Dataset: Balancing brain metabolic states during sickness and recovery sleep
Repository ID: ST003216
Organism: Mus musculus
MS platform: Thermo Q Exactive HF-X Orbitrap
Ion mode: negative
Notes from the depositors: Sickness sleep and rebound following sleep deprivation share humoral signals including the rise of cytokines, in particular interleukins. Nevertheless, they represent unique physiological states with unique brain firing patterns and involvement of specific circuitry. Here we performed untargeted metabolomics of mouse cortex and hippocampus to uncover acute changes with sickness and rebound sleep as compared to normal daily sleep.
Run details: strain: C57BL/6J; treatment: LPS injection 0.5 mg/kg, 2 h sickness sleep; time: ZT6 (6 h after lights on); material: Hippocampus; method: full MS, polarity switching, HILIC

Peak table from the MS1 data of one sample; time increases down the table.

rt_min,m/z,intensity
2.76,241.0720,6.7e5
2.76,462.2988,4.6e5
2.76,279.1633,3.7e5
2.78,524.2781,1.6e6
2.78,500.2782,9.9e5
2.80,91.0300,3.4e6
2.80,87.0450,3.2e6
2.80,159.0675,7.7e5
2.80,480.3093,5.0e5
2.85,103.0399,1.3e6
2.85,116.9343,4.1e5
2.87,190.0542,1.7e6
2.87,166.9935,1.3e6
2.87,69.0094,6.6e5
2.87,66.0096,5.0e5
2.89,133.9916,2.3e6
2.89,208.0647,1.3e6
2.89,154.0872,1.0e6
2.89,114.9361,8.9e5
2.89,325.1840,8.1e5
2.89,478.2936,7.3e5
2.89,437.2671,6.1e5
2.89,136.9912,5.4e5
2.89,239.1399,5.0e5
2.89,248.5816,4.7e5
2.89,177.0225,4.7e5
2.89,297.1526,4.4e5
2.89,80.9651,4.3e5
2.89,339.1995,3.6e5
2.91,135.9449,2.6e6
2.91,582.3416,1.4e6
2.91,238.1276,1.4e6
2.91,452.2781,1.2e6
2.91,137.9404,1.0e6
2.91,584.3573,8.9e5
2.91,188.0925,5.0e5
2.91,158.0821,3.7e5
2.91,461.2673,3.1e5
2.93,120.0566,4.5e6
2.93,132.0566,4.4e6
